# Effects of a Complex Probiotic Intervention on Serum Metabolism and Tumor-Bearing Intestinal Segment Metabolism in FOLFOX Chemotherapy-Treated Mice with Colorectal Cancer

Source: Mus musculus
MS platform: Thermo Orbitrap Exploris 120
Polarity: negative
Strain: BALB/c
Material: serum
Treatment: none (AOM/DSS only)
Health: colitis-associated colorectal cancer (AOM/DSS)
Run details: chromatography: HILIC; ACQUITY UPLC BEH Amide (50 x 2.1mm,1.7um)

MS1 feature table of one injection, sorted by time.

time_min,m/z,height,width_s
3.66,555.076,5.6e4,6
3.66,683.022,5.2e4,5
3.66,165.005,3.3e4,5
3.66,519.016,3.3e4,5
3.66,637.079,3.0e4,5
3.66,767.005,2.6e4,5
3.67,236.004,3.9e4,11
3.67,345.068,3.3e4,3
3.67,445.131,3.0e4,5
3.68,115.003,6.9e5,2
3.68,473.073,9.2e4,8
3.68,769.071,2.7e4,5
3.68,723.126,2.6e4,5
3.68,167.931,2.5e4,12
3.68,829.089,2.4e4,5
3.70,227.064,3.3e5,10
3.70,413.052,1.2e5,6
3.70,495.055,1.0e5,6
3.70,391.070,9.4e4,8
3.70,331.049,8.8e4,6
3.70,254.015,8.3e4,11
3.70,559.121,7.5e4,5
3.70,581.103,6.6e4,5
3.70,499.100,6.4e4,5
3.70,309.067,6.2e4,7
3.70,747.088,5.4e4,5
3.70,371.042,4.9e4,5
3.70,267.072,3.9e4,9
3.70,665.085,3.8e4,5
3.70,415.145,3.5e4,3
3.70,663.106,3.4e4,5
3.70,677.013,2.9e4,5
3.70,330.031,2.9e4,7
3.70,727.172,2.5e4,4
3.70,667.151,2.5e4,3
3.70,833.136,2.5e4,4
3.70,453.045,2.5e4,5
3.70,442.158,2.4e4,3
3.70,595.010,2.4e4,5
3.70,583.082,2.4e4,5
3.70,687.067,2.3e4,5
3.71,249.046,1.1e5,7
3.71,477.118,8.8e4,5
3.71,395.115,6.5e4,5
3.71,425.122,5.4e4,6
3.71,497.034,4.1e4,5
3.71,645.171,3.7e4,6
3.71,563.168,3.4e4,6
3.71,481.163,3.1e4,4
3.71,335.094,2.8e4,4
3.71,289.039,2.8e4,5
3.73,367.104,1.6e5,2
3.73,215.032,1.3e5,2
3.73,487.177,8.5e4,3
3.73,283.029,7.3e4,3
3.73,648.172,6.0e4,3
3.73,481.007,5.6e4,4
3.73,217.028,5.6e4,4
3.73,586.086,4.8e4,4
3.73,588.151,4.7e4,5
3.73,668.088,4.5e4,4
3.73,245.113,4.4e4,4
3.73,415.306,3.9e4,16
3.73,485.051,3.1e4,3
3.74,284.098,1.8e6,3
3.74,298.113,1.0e6,3
3.74,161.045,8.9e5,11
3.74,127.051,7.6e5,3
3.74,398.119,5.3e5,3
3.74,182.022,4.8e5,3
3.74,74.024,3.4e5,3
3.74,282.251,3.4e5,29
3.74,135.029,3.1e5,3
3.74,128.035,3.0e5,3
3.74,164.038,2.9e5,3
3.74,103.003,2.9e5,2
3.74,195.050,2.4e5,4
3.74,253.216,2.3e5,26
3.74,344.101,1.9e5,3
3.74,123.902,1.9e5,4
3.74,219.175,1.8e5,9
3.74,311.108,1.6e5,3
3.74,154.062,1.6e5,4
3.74,146.059,1.4e5,3
3.74,480.122,1.3e5,3
3.74,399.004,1.0e5,4
3.74,566.169,1.0e5,3
3.74,274.991,1.0e5,4
3.74,133.014,9.6e4,6
3.74,277.216,9.4e4,5
3.74,173.092,9.3e4,3
3.74,484.166,8.5e4,3
3.74,400.098,8.4e4,3
3.74,141.012,7.9e4,6
3.74,200.032,7.5e4,3
3.74,163.024,7.4e4,3
3.74,681.247,7.1e4,3
3.74,218.139,6.9e4,3
3.74,236.105,6.9e4,6
3.74,203.103,6.8e4,3
3.74,87.008,6.5e4,3
3.74,269.211,5.9e4,6
3.74,142.998,5.7e4,5
3.74,506.148,5.3e4,4
3.74,189.087,4.8e4,4
3.74,221.154,4.8e4,6
3.74,317.001,4.4e4,4
3.74,90.009,4.3e4,4
3.74,125.024,4.2e4,4
3.74,203.093,4.2e4,6
3.74,234.998,3.9e4,3
3.74,202.071,3.8e4,3
3.74,155.046,3.6e4,5
3.74,207.003,3.5e4,3
3.74,331.126,3.5e4,5
3.74,562.124,3.4e4,4
3.74,174.992,3.4e4,10
3.74,214.832,3.2e4,4
3.74,177.040,3.2e4,3
3.74,105.019,3.2e4,3
3.74,122.024,3.1e4,6
3.74,188.103,3.1e4,3
3.74,329.086,2.9e4,3
3.74,570.214,2.7e4,3
3.76,573.218,1.8e6,3
3.76,89.024,1.7e6,4
3.76,171.006,1.5e6,3
3.76,272.085,1.4e6,3
3.76,318.095,1.4e6,3
3.76,73.029,1.3e6,3
3.76,256.095,1.2e6,3
3.76,428.108,1.1e6,3
3.76,402.163,1.1e6,3
3.76,302.100,1.0e6,3
3.76,131.046,1.0e6,3
3.76,210.053,8.6e5,3
3.76,197.021,5.3e5,3
3.76,319.089,4.6e5,3
3.76,228.063,4.6e5,3
3.76,253.008,4.6e5,3
3.76,101.024,4.1e5,4
3.76,187.108,3.7e5,3
3.76,374.121,3.6e5,2
3.76,595.200,3.5e5,3
3.76,103.040,3.3e5,4
3.76,303.232,3.2e5,28
3.76,655.220,3.0e5,3
3.76,659.265,2.7e5,3
3.76,167.043,2.5e5,10
3.76,77.054,2.4e5,2
3.76,88.040,2.4e5,3
3.76,116.071,2.3e5,4
3.76,361.137,1.8e5,3
3.76,192.987,1.6e5,3
3.76,597.179,1.6e5,3
3.76,257.042,1.5e5,3
3.76,657.199,1.4e5,3
3.76,245.074,1.4e5,3
3.76,112.985,1.4e5,3
3.76,112.051,1.3e5,5
3.76,677.203,1.3e5,3
3.76,78.959,1.3e5,3
3.76,338.097,1.2e5,3
3.76,113.035,1.1e5,3
3.76,165.040,1.1e5,4
3.76,339.056,1.1e5,3
3.76,741.268,1.1e5,3
3.76,78.957,1.1e5,3
3.76,168.077,1.1e5,3
3.76,113.024,1.0e5,4
3.76,94.980,9.9e4,4
3.76,114.056,9.6e4,4
3.76,120.038,9.6e4,3
3.76,125.900,9.2e4,4
3.76,388.148,9.0e4,3
3.76,124.040,8.3e4,5
3.76,332.088,8.3e4,3
3.76,102.027,8.1e4,3
3.76,279.024,7.8e4,3
3.76,226.048,7.7e4,3
3.76,102.056,7.0e4,4
3.76,152.995,7.0e4,3
3.76,574.103,6.4e4,3
3.76,109.040,6.3e4,3
3.76,139.001,6.1e4,4
3.76,294.178,5.8e4,6
3.76,75.008,5.7e4,3
3.76,761.183,5.4e4,3
3.76,98.024,5.4e4,5
3.76,340.077,5.0e4,3
3.76,114.019,4.8e4,3
3.76,111.020,4.6e4,5
3.76,129.055,4.5e4,4
3.76,138.980,4.4e4,3
3.76,112.040,4.4e4,4
3.76,115.040,4.3e4,5
3.76,110.024,4.1e4,4
3.76,95.025,4.0e4,3
3.76,85.029,3.8e4,4
3.76,149.046,3.7e4,8
